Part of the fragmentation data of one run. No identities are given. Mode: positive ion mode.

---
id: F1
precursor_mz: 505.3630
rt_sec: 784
ms2:
  147.067: 21
  149.034: 18
  154.129: 22
  174.033: 28
  181.053: 21
  196.942: 19
  245.231: 27
  249.135: 19
  249.147: 100
  249.160: 62
  250.146: 26
  259.189: 28
  283.049: 21
  304.878: 25
  310.974: 25
  347.115: 17
  362.207: 26
  400.984: 66
  420.352: 19
  424.233: 22
  460.301: 25
  460.323: 22
  462.393: 22
  463.307: 40
  464.199: 32
  465.365: 19
  470.399: 20
  488.450: 30

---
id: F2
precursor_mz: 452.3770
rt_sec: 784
ms2:
  83.084: 7
  103.071: 3
  110.098: 9
  115.037: 4
  122.947: 4
  124.074: 3
  133.091: 11
  138.095: 100
  139.070: 4
  155.038: 5
  157.091: 13
  165.078: 3
  208.076: 6
  210.196: 4
  228.197: 4
  230.192: 4
  238.174: 9
  238.184: 14
  285.178: 11
  371.172: 4
  379.235: 4
  393.272: 4
  408.269: 4
  411.255: 5
  411.291: 4
  411.331: 4
  412.267: 4
  412.292: 5

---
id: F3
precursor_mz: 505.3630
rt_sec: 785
ms2:
  100.109: 14
  100.116: 17
  109.107: 14
  177.091: 14
  191.152: 36
  217.201: 48
  245.088: 24
  249.146: 100
  250.159: 21
  268.259: 14
  283.059: 28
  284.050: 16
  285.043: 14
  309.063: 14
  351.129: 14
  353.335: 14
  358.249: 14
  400.985: 15
  400.993: 37
  402.980: 19
  423.221: 18
  438.251: 17
  447.062: 21
  447.380: 52
  459.285: 16
  460.230: 19
  461.416: 21
  464.388: 31

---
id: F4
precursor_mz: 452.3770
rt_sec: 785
ms2:
  89.063: 11
  90.978: 6
  93.076: 7
  100.111: 12
  100.115: 6
  110.099: 10
  133.085: 10
  138.089: 100
  138.096: 41
  139.074: 18
  139.098: 12
  149.130: 5
  156.096: 10
  156.107: 21
  157.085: 6
  157.108: 6
  157.997: 11
  170.163: 7
  177.109: 7
  190.058: 6
  195.131: 11
  210.187: 6
  212.040: 9
  228.196: 13
  238.183: 6
  271.105: 10
  375.264: 6
  410.213: 6

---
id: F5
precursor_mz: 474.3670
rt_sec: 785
ms2:
  134.087: 54
  163.065: 36
  180.070: 32
  219.103: 32
  219.192: 38
  225.028: 36
  250.149: 45
  269.865: 57
  273.120: 50
  279.179: 38
  279.192: 50
  305.126: 36
  313.239: 36
  317.209: 34
  360.204: 34
  363.184: 34
  396.325: 41
  432.301: 59
  434.243: 43
  434.372: 50
  446.247: 41
  447.256: 100
  448.268: 34

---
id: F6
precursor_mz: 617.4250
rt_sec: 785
ms2:
  95.084: 36
  118.096: 44
  123.117: 24
  169.064: 72
  186.116: 32
  247.072: 24
  247.208: 25
  273.131: 29
  297.121: 32
  301.096: 37
  308.217: 100
  334.193: 25
  365.187: 40
  375.290: 32
  430.325: 33
  437.303: 32
  457.760: 27
  468.033: 39
  489.391: 31
  492.326: 27
  555.416: 41
  559.277: 48
  568.304: 27
  572.431: 73
  577.510: 32
  581.417: 27
  599.447: 43
  603.703: 32

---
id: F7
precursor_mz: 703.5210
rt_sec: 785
ms2:
  212.115: 3
  222.146: 4
  271.167: 4
  297.202: 3
  298.235: 4
  329.182: 3
  347.694: 4
  356.067: 3
  362.235: 5
  378.296: 3
  385.222: 4
  447.287: 5
  453.376: 3
  469.160: 5
  514.314: 3
  526.327: 4
  563.558: 5
  588.398: 3
  618.509: 4
  641.391: 3
  645.390: 3
  659.760: 3
  660.480: 3
  662.441: 3
  674.504: 4
  675.441: 3
  676.451: 9
  703.529: 100

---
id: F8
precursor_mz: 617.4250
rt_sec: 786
ms2:
  167.105: 37
  205.041: 33
  278.173: 68
  295.115: 41
  299.201: 39
  313.710: 37
  323.176: 37
  335.194: 44
  366.263: 56
  401.291: 98
  404.169: 44
  416.313: 43
  453.788: 41
  460.408: 39
  485.288: 57
  506.332: 39
  510.367: 100
  514.736: 35
  536.976: 44
  537.900: 39
  538.518: 70
  554.400: 68
  557.448: 35
  562.371: 43
  576.379: 44
  577.138: 44
  577.396: 39
  584.392: 57

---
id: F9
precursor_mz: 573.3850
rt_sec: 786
ms2:
  191.186: 32
  194.141: 25
  201.169: 19
  217.151: 19
  229.156: 20
  239.161: 21
  258.075: 43
  285.104: 21
  289.138: 20
  345.171: 41
  368.356: 44
  390.119: 19
  396.242: 19
  411.347: 21
  426.322: 19
  431.271: 19
  493.463: 35
  498.301: 22
  514.960: 19
  528.426: 22
  533.400: 54
  556.398: 42
  573.379: 100

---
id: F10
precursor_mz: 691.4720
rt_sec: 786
ms2:
  124.119: 46
  186.107: 41
  186.120: 39
  192.983: 41
  200.195: 33
  233.169: 37
  307.153: 50
  349.071: 44
  407.251: 33
  409.134: 41
  416.937: 33
  477.119: 44
  544.327: 33
  551.510: 65
  551.531: 35
  555.322: 100
  575.392: 69
  618.384: 46
  629.391: 39
  651.412: 39
  651.473: 33
  653.845: 43
  660.448: 39
  676.419: 33
  679.402: 37

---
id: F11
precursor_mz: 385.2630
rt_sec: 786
ms2:
  77.007: 36
  95.007: 38
  119.085: 82
  131.087: 53
  133.102: 30
  134.105: 27
  137.131: 27
  144.091: 36
  145.100: 36
  150.147: 100
  165.051: 29
  174.131: 27
  175.097: 44
  177.129: 41
  177.161: 27
  178.964: 33
  178.974: 57
  180.139: 36
  187.163: 29
  203.177: 35
  205.195: 29
  209.169: 53
  213.163: 30
  217.099: 36
  259.164: 32
  264.092: 33
  273.116: 27
  368.346: 29

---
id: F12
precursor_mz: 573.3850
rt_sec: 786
ms2:
  153.057: 24
  179.068: 17
  212.155: 17
  243.133: 24
  275.202: 20
  286.172: 24
  291.246: 27
  318.257: 18
  319.218: 23
  351.348: 19
  394.158: 25
  422.259: 16
  427.382: 27
  448.886: 19
  454.287: 23
  457.255: 22
  475.299: 17
  488.400: 19
  513.401: 16
  526.474: 21
  528.352: 20
  529.297: 19
  532.387: 21
  537.419: 19
  539.434: 28
  546.816: 21
  573.381: 100

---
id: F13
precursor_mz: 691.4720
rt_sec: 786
ms2:
  133.083: 21
  173.119: 24
  245.120: 21
  259.156: 21
  263.089: 22
  317.213: 47
  328.278: 100
  329.202: 36
  336.289: 21
  342.269: 21
  436.916: 24
  455.186: 60
  492.158: 41
  504.186: 41
  517.297: 26
  523.470: 21
  531.969: 22
  533.421: 35
  547.402: 39
  551.501: 23
  556.866: 28
  601.530: 22
  611.328: 33
  618.315: 23
  631.620: 32
  670.430: 21
  673.418: 24

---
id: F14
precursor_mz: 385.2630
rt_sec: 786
ms2:
  69.069: 34
  85.102: 34
  91.052: 33
  100.118: 41
  109.106: 31
  118.054: 41
  133.106: 100
  159.123: 33
  160.995: 45
  161.021: 41
  166.165: 34
  187.151: 34
  220.004: 55
  237.102: 52
  249.155: 33
  273.132: 40
  283.115: 31
  296.068: 31
  303.186: 31
  308.193: 34
  327.132: 34
  335.184: 36
  337.199: 33
  344.266: 48
  345.022: 34
  367.283: 38
  367.345: 38
  368.160: 34

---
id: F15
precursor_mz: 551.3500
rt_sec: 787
ms2:
  85.097: 31
  91.053: 31
  121.075: 38
  169.046: 41
  169.054: 69
  172.079: 33
  183.224: 48
  210.139: 41
  215.028: 33
  286.146: 43
  291.182: 41
  341.297: 36
  361.217: 36
  379.158: 100
  383.324: 41
  405.313: 78
  438.244: 59
  442.789: 41
  470.286: 36
  491.475: 45
  507.153: 43
  509.422: 34
  511.297: 33
  511.450: 62
  535.467: 53
  551.356: 88

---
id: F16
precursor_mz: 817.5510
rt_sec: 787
ms2:
  169.195: 3
  185.115: 3
  241.168: 7
  298.183: 8
  310.223: 3
  329.239: 4
  341.274: 7
  349.261: 4
  379.039: 3
  399.217: 4
  405.291: 4
  431.026: 8
  442.310: 3
  477.199: 4
  488.991: 4
  502.050: 6
  590.193: 3
  603.068: 3
  637.324: 3
  637.595: 4
  701.507: 3
  733.484: 5
  745.543: 4
  771.499: 3
  790.492: 5
  796.177: 4
  799.584: 4
  817.547: 100

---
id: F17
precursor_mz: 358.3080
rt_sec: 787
ms2:
  116.050: 100
  116.059: 74
  179.105: 81
  218.086: 53
  230.187: 55
  231.201: 64
  232.133: 40
  232.986: 91
  299.181: 72
  305.068: 43
  358.310: 38

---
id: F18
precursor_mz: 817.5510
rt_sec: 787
ms2:
  111.086: 3
  115.071: 4
  115.077: 3
  117.091: 3
  173.100: 3
  250.895: 3
  277.211: 3
  285.229: 3
  289.200: 3
  360.230: 4
  367.265: 3
  433.039: 3
  519.316: 3
  540.388: 5
  546.292: 5
  587.065: 3
  590.130: 4
  600.388: 3
  603.506: 5
  642.703: 4
  707.549: 5
  720.504: 3
  730.523: 3
  759.534: 3
  773.569: 3
  790.569: 3
  795.558: 3
  817.549: 100

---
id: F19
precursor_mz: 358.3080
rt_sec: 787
ms2:
  91.068: 56
  109.071: 100
  148.109: 56
  155.146: 53
  203.167: 85
  211.972: 73
  229.057: 56
  286.087: 82
  287.078: 53
  290.079: 59
  340.364: 53

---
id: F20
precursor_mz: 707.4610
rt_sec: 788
ms2:
  59.050: 5
  115.074: 3
  117.091: 8
  117.119: 3
  157.125: 3
  175.137: 11
  177.159: 3
  189.114: 3
  242.989: 3
  255.103: 3
  331.237: 4
  349.273: 5
  381.323: 3
  394.300: 4
  400.071: 5
  425.249: 3
  441.297: 6
  442.293: 3
  485.310: 4
  493.295: 4
  549.366: 7
  559.471: 6
  607.399: 3
  639.342: 3
  664.455: 6
  672.524: 5
  703.566: 4
  707.453: 100

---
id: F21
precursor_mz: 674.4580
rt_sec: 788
ms2:
  101.065: 45
  110.001: 32
  186.126: 36
  213.114: 45
  223.150: 100
  243.141: 36
  248.062: 48
  254.061: 36
  287.113: 41
  319.267: 39
  377.202: 32
  400.420: 41
  407.212: 61
  407.309: 32
  418.356: 32
  460.326: 52
  548.422: 34
  560.969: 61
  596.383: 48
  641.928: 64

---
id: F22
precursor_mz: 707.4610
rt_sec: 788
ms2:
  107.966: 21
  117.092: 100
  175.133: 27
  204.155: 45
  238.175: 13
  254.044: 16
  310.712: 13
  339.174: 17
  349.267: 38
  367.247: 15
  402.242: 19
  424.376: 34
  441.292: 27
  441.326: 21
  442.302: 25
  484.373: 13
  486.353: 15
  555.554: 16
  562.457: 14
  582.487: 20
  587.478: 13
  599.432: 15
  616.419: 40
  622.759: 13
  636.460: 15
  663.426: 16
  663.465: 27
  688.445: 15

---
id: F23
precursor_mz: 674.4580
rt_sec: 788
ms2:
  101.058: 42
  117.092: 50
  132.986: 48
  181.079: 42
  203.095: 42
  207.127: 42
  238.182: 44
  355.103: 46
  447.289: 52
  478.019: 42
  491.349: 62
  507.264: 42
  516.392: 50
  518.989: 100
  545.365: 58
  550.380: 42
  559.354: 42
  575.461: 73
  628.500: 50
  637.484: 42
  639.090: 37
  647.432: 46
  656.481: 44
  661.792: 52

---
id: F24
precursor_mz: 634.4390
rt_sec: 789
ms2:
  130.160: 35
  132.090: 45
  157.129: 35
  169.051: 35
  173.046: 28
  205.094: 37
  213.007: 32
  265.137: 32
  271.225: 38
  301.156: 34
  311.339: 46
  337.232: 32
  347.224: 31
  372.174: 38
  410.279: 38
  435.341: 29
  461.795: 37
  469.143: 51
  487.001: 40
  488.362: 42
  515.163: 29
  535.361: 28
  537.276: 46
  547.353: 32
  576.368: 100
  608.357: 32

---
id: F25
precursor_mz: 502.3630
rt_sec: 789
ms2:
  112.113: 33
  115.110: 42
  171.957: 42
  192.065: 33
  221.077: 37
  231.027: 68
  249.880: 49
  253.083: 32
  267.153: 33
  276.034: 33
  281.040: 33
  315.110: 35
  335.804: 47
  410.185: 32
  420.963: 35
  461.401: 100
  462.185: 32
  463.359: 33
  469.900: 40
  479.303: 49
  485.396: 49

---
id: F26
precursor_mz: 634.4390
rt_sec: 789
ms2:
  115.073: 7
  236.198: 7
  251.132: 9
  289.252: 6
  305.237: 11
  354.124: 6
  368.144: 7
  411.355: 5
  481.434: 5
  493.388: 5
  536.282: 7
  594.444: 5
  607.368: 16
  634.447: 100

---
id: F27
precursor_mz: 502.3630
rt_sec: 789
ms2:
  107.976: 35
  117.092: 34
  135.072: 35
  165.044: 46
  188.068: 32
  192.106: 25
  205.122: 31
  225.006: 28
  295.173: 28
  295.184: 25
  358.305: 31
  418.934: 42
  421.411: 25
  447.399: 39
  457.241: 39
  460.366: 54
  461.369: 100
  461.400: 25
  462.226: 35
  462.399: 42
  469.217: 44
  485.384: 31

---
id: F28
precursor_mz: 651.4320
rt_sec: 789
ms2:
  151.039: 6
  181.085: 6
  189.127: 6
  213.046: 5
  305.071: 5
  314.275: 5
  324.957: 8
  339.187: 20
  341.125: 5
  370.276: 6
  383.338: 5
  389.252: 5
  426.749: 6
  485.932: 5
  546.292: 5
  616.394: 5
  616.576: 8
  651.435: 100

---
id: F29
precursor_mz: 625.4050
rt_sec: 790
ms2:
  169.125: 68
  171.121: 100
  172.106: 48
  185.114: 58
  198.106: 60
  216.139: 50
  226.186: 70
  251.142: 48
  320.240: 45
  341.320: 53
  383.244: 63
  412.288: 60
  452.332: 50
  458.298: 58
  459.277: 55
  497.429: 45
  519.239: 48
  543.231: 53
  544.968: 48
  549.004: 53
  559.284: 50
  563.481: 45
  564.403: 55
  566.450: 50
  580.309: 45
  585.575: 85
  590.460: 82
  613.604: 50

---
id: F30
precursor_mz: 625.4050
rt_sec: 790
ms2:
  62.981: 58
  101.055: 47
  117.091: 53
  127.077: 50
  133.085: 74
  142.933: 50
  145.103: 100
  241.756: 53
  279.156: 47
  294.150: 53
  369.255: 58
  442.087: 47
  445.259: 47
  506.343: 58
  513.445: 47
  588.468: 71
  588.495: 55
  589.440: 47
  589.457: 53
  596.878: 61
  604.895: 68
  605.519: 47
  608.447: 63
  609.412: 53

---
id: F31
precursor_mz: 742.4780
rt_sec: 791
ms2:
  163.104: 89
  177.101: 50
  281.248: 67
  312.209: 50
  326.073: 56
  367.333: 56
  440.289: 100
  463.309: 50
  478.964: 50
  505.316: 69
  568.279: 86
  585.450: 56
  698.531: 50
  699.978: 56
  700.479: 92
  701.528: 53
  707.511: 50
  714.432: 50
  715.428: 50

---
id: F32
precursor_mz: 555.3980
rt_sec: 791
ms2:
  89.061: 61
  133.085: 100
  179.144: 35
  263.051: 61
  277.186: 47
  283.166: 45
  315.059: 78
  368.314: 39
  370.892: 35
  402.245: 55
  467.313: 51
  482.198: 37
  498.464: 41
  512.401: 35
  513.321: 39
  514.403: 39
  520.340: 45
  528.171: 35
  538.338: 43
  546.530: 75

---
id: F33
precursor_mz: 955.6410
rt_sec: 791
ms2:
  231.127: 6
  273.134: 6
  295.173: 5
  394.783: 7
  440.251: 5
  444.263: 6
  480.294: 4
  503.800: 7
  620.388: 6
  659.200: 6
  669.445: 7
  699.976: 5
  700.489: 20
  709.413: 6
  713.135: 5
  757.390: 8
  758.292: 5
  771.288: 5
  903.565: 6
  925.002: 9
  937.628: 8
  938.685: 4
  955.638: 100

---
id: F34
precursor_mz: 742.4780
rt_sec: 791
ms2:
  117.087: 11
  135.111: 11
  228.224: 15
  233.180: 10
  297.281: 11
  325.310: 14
  354.203: 11
  362.220: 14
  371.229: 11
  376.292: 11
  385.243: 11
  403.242: 15
  482.228: 14
  484.272: 20
  491.219: 11
  509.298: 14
  552.357: 10
  589.493: 24
  594.019: 14
  612.919: 10
  622.409: 12
  632.313: 11
  689.824: 16
  700.458: 11
  707.501: 12
  742.474: 100

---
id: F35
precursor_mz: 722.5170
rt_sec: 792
ms2:
  133.090: 100
  177.116: 51
  195.806: 61
  280.185: 90
  305.108: 47
  305.175: 37
  394.179: 84
  399.275: 41
  467.819: 59
  549.845: 43
  573.413: 39
  574.431: 37
  588.475: 71
  600.440: 65
  608.468: 51
  677.419: 37
  682.388: 37
  686.573: 37

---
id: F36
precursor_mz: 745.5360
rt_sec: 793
ms2:
  117.081: 15
  123.132: 34
  195.118: 30
  298.293: 17
  300.235: 26
  312.294: 16
  334.208: 30
  371.156: 26
  415.140: 24
  441.292: 15
  507.431: 16
  512.398: 16
  535.478: 18
  573.496: 30
  579.497: 20
  604.537: 30
  620.536: 15
  662.477: 22
  679.485: 16
  688.026: 21
  705.402: 16
  710.551: 18
  711.485: 42
  716.469: 25
  728.554: 24
  732.395: 19
  738.001: 17
  745.543: 100

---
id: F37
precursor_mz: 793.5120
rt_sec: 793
ms2:
  175.090: 52
  255.169: 48
  286.179: 52
  347.956: 50
  485.330: 100
  594.390: 43
  708.173: 52
  717.528: 41
  735.426: 39
  737.952: 52
  747.128: 57
  750.521: 52
  760.582: 46

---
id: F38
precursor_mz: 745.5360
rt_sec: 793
ms2:
  59.051: 73
  117.085: 49
  161.134: 100
  173.119: 56
  175.133: 73
  186.126: 49
  194.997: 44
  220.134: 54
  233.172: 63
  298.298: 59
  329.185: 49
  384.355: 85
  417.970: 44
  431.091: 49
  437.279: 49
  472.182: 46
  517.366: 46
  580.500: 51
  597.467: 68
  603.335: 44
  615.366: 66
  647.519: 49
  723.445: 59

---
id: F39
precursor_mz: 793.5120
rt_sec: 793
ms2:
  57.026: 71
  224.162: 49
  237.151: 39
  340.228: 41
  488.399: 37
  495.405: 41
  511.395: 78
  589.404: 51
  600.621: 100
  655.488: 37
  708.175: 78
  709.169: 86
  729.476: 35
  730.519: 39
  754.220: 47
  765.448: 35
  772.496: 41
  775.543: 37

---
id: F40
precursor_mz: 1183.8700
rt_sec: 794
ms2:
  869.786: 85
  890.590: 100
  1102.950: 78
  1167.428: 67

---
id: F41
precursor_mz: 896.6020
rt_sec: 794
ms2:
  406.020: 7
  441.291: 12
  463.290: 9
  464.366: 7
  483.818: 7
  570.362: 7
  699.990: 17
  761.551: 14
  781.513: 7
  828.002: 7
  869.915: 7
  893.856: 7
  895.083: 7
  896.593: 100

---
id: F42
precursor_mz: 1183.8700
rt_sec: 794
ms2:
  177.115: 41
  441.231: 46
  786.546: 43
  868.093: 54
  887.561: 100
  924.570: 39
  1177.292: 72

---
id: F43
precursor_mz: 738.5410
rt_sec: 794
ms2:
  95.091: 88
  171.067: 75
  175.136: 37
  215.139: 44
  227.201: 35
  233.176: 35
  257.007: 83
  271.187: 46
  309.147: 69
  309.247: 50
  320.225: 35
  321.238: 35
  387.197: 37
  429.278: 44
  442.128: 37
  457.435: 35
  473.304: 42
  485.366: 40
  521.459: 38
  525.409: 35
  550.447: 35
  554.544: 48
  575.509: 100
  644.217: 52
  677.377: 46
  697.334: 48
  708.469: 38

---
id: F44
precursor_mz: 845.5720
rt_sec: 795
ms2:
  95.092: 8
  116.858: 6
  118.060: 5
  130.092: 5
  333.206: 6
  383.275: 9
  387.278: 7
  394.147: 5
  424.264: 5
  426.344: 4
  428.255: 5
  441.287: 4
  498.391: 7
  601.527: 7
  627.088: 4
  757.475: 7
  757.832: 11
  761.475: 4
  827.511: 5
  845.578: 100

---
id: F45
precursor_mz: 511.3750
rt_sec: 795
ms2:
  81.073: 38
  109.102: 43
  131.069: 38
  195.112: 38
  221.136: 38
  256.265: 100
  265.101: 55
  271.164: 43
  349.929: 51
  367.251: 51
  451.329: 62
  470.382: 43
  475.447: 43
  483.336: 60

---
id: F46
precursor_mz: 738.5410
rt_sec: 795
ms2:
  112.092: 4
  170.119: 4
  185.110: 9
  186.128: 3
  223.141: 4
  255.239: 5
  271.151: 4
  283.203: 4
  312.099: 5
  382.353: 3
  412.324: 4
  429.297: 3
  443.252: 3
  493.079: 3
  493.315: 5
  496.449: 6
  505.309: 3
  511.395: 4
  582.412: 3
  590.100: 3
  597.352: 3
  604.436: 3
  607.947: 4
  639.582: 3
  704.499: 3
  711.120: 4
  729.971: 3
  738.548: 100

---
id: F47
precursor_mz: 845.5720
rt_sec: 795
ms2:
  398.327: 39
  404.357: 53
  405.260: 59
  425.329: 100
  426.325: 80
  427.333: 35
  428.250: 35
  428.361: 47
  431.292: 49
  441.301: 35
  490.905: 61
  557.777: 35
  561.352: 73
  590.374: 63
  592.375: 41
  600.377: 35
  709.276: 37
  724.507: 35
  724.762: 41
  730.538: 55
  756.999: 35
  761.411: 35
  764.481: 76
  805.432: 41
  817.489: 45
  817.953: 37
  837.985: 57

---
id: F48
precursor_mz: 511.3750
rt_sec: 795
ms2:
  89.057: 36
  89.061: 62
  93.065: 38
  133.086: 90
  133.097: 38
  240.106: 38
  256.252: 38
  265.115: 44
  314.316: 63
  325.306: 40
  363.248: 44
  430.334: 40
  494.424: 100

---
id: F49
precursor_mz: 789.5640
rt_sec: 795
ms2:
  199.132: 7
  199.170: 6
  210.148: 6
  267.166: 6
  287.163: 9
  301.158: 9
  315.159: 6
  315.202: 8
  335.188: 9
  430.281: 9
  442.197: 6
  469.756: 10
  481.353: 6
  486.321: 6
  507.410: 5
  509.203: 5
  509.356: 6
  534.502: 10
  538.121: 12
  614.116: 7
  682.539: 14
  704.387: 7
  711.587: 5
  728.449: 9
  743.283: 6
  750.345: 5
  789.567: 100

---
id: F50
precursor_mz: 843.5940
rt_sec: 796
ms2:
  57.031: 5
  116.077: 8
  117.096: 9
  156.100: 7
  175.128: 7
  291.997: 5
  365.192: 11
  420.247: 7
  423.278: 10
  423.337: 6
  425.326: 100
  426.307: 5
  426.335: 13
  426.348: 6
  427.276: 10
  450.740: 7
  478.139: 7
  497.761: 6
  507.388: 5
  516.246: 9
  559.510: 17
  603.491: 16
  656.467: 12
  726.577: 6
  758.513: 8
  811.556: 6
  820.874: 7
  843.596: 29

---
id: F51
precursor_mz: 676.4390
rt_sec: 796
ms2:
  213.197: 100
  221.028: 33
  251.182: 42
  257.224: 44
  264.264: 32
  280.204: 63
  315.176: 44
  328.711: 60
  343.203: 35
  345.139: 54
  365.270: 60
  431.269: 39
  443.154: 32
  444.299: 33
  469.347: 51
  490.805: 37
  497.202: 42
  508.725: 35
  509.403: 32
  512.828: 58
  537.485: 37
  550.136: 32
  577.391: 32
  629.393: 37
  631.257: 47
  634.510: 75
  658.446: 44
  664.178: 58

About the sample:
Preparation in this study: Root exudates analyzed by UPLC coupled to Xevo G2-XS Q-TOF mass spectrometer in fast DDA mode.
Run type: pooled QC
Study: CoverCrop RootExudates LCMS/MS DDA
